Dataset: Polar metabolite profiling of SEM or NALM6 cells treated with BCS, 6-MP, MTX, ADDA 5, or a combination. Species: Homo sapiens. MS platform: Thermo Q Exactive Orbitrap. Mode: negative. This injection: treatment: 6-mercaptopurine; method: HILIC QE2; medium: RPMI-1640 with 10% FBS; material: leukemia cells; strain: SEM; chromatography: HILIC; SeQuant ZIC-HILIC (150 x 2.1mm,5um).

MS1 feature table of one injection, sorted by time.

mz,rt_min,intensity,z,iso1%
413.067,7.35,2.1e5,-,-
149.037,7.35,2.1e5,-,-
246.062,7.35,2.1e5,-,-
292.068,7.35,1.9e5,-,-
563.108,7.35,1.9e5,-,-
350.994,7.35,1.8e5,-,-
229.036,7.35,1.8e5,-,-
244.046,7.35,1.8e5,-,-
535.075,7.35,1.8e5,-,-
201.089,7.35,1.7e5,-,-
571.061,7.35,1.6e5,-,-
170.011,7.35,1.6e5,-,-
333.019,7.40,1.7e6,1,13
586.993,7.40,8.2e5,1,21
255.233,7.40,5.5e5,1,19
275.980,7.40,5.1e5,-,-
283.264,7.40,3.8e5,1,22
485.079,7.40,2.6e5,-,-
336.020,7.40,2.5e5,-,-
315.017,7.40,2.2e5,-,-
334.990,7.40,1.8e5,-,-
408.047,7.40,1.8e5,-,-
390.037,7.40,2.8e6,-,-
289.029,7.40,2.4e6,1,14
278.013,7.40,1.2e6,1,14
228.997,7.40,1.0e6,-,-
245.039,7.40,9.2e5,1,17
265.056,7.40,9.0e5,1,11
461.074,7.40,7.4e5,-,-
409.043,7.40,6.5e5,-,-
242.029,7.40,4.9e5,-,-
303.036,7.40,4.8e5,-,-
243.051,7.40,3.9e5,-,-
406.044,7.40,3.8e5,-,-
406.993,7.40,2.1e5,-,-
367.007,7.40,2.0e5,-,-
337.013,7.40,1.7e5,-,-
138.987,7.47,1.1e6,-,-
152.990,7.47,8.1e5,-,-
350.975,7.47,3.6e5,1,13
110.992,7.47,2.4e5,-,-
122.992,7.47,2.1e5,-,-
305.032,7.49,2.6e6,1,9
461.074,7.49,9.7e5,1,20
322.003,7.49,8.3e5,1,13
397.041,7.49,8.0e5,1,19
304.036,7.49,6.8e5,-,-
242.029,7.49,4.2e5,1,17
406.044,7.49,3.2e5,-,-
405.029,7.49,2.8e5,-,-
460.078,7.49,2.7e5,-,-
487.095,7.49,2.2e5,-,-
406.992,7.49,2.1e5,-,-
375.074,7.49,1.8e5,-,-
99.009,7.50,2.5e6,-,-
101.025,7.50,2.3e6,-,-
85.029,7.50,2.2e6,-,-
111.010,7.50,1.5e6,-,-
87.009,7.50,1.4e6,-,-
206.031,7.50,1.0e6,-,-
163.026,7.50,1.0e6,-,-
94.981,7.50,9.7e5,-,-
80.965,7.50,6.8e5,-,-
89.024,7.50,6.4e5,-,-
162.042,7.50,6.2e5,-,-
118.016,7.50,6.0e5,-,-
71.014,7.50,6.0e5,-,-
233.031,7.50,5.9e5,-,-
145.015,7.50,5.3e5,-,-
83.014,7.50,4.7e5,-,-
103.004,7.50,4.3e5,-,-
83.025,7.50,3.9e5,-,-
126.906,7.50,3.5e5,-,-
110.026,7.50,3.4e5,-,-
98.025,7.50,3.2e5,-,-
319.987,7.50,3.0e5,-,-
161.010,7.50,2.8e5,-,-
230.067,7.50,2.6e5,-,-
102.020,7.50,2.5e5,-,-
106.997,7.50,2.3e5,-,-
219.051,7.50,1.9e5,-,-
174.042,7.50,1.8e5,-,-
100.040,7.50,1.7e5,-,-
207.052,7.50,1.7e5,-,-
109.042,7.55,8.2e5,-,-
91.030,7.55,5.5e5,-,-
92.025,7.55,3.8e5,-,-
107.037,7.55,2.7e5,-,-
110.037,7.55,2.3e5,-,-
95.025,7.55,2.2e5,-,-
132.058,7.55,2.0e5,-,-
120.058,7.55,1.9e5,-,-
82.041,7.55,1.8e5,-,-
122.037,7.55,1.7e5,-,-
391.033,7.57,1.6e6,-,-
190.095,7.57,1.5e6,-,-
383.047,7.57,1.3e6,-,-
180.068,7.57,8.7e5,-,-
275.041,7.57,4.3e5,-,-
289.029,7.57,4.0e5,-,-
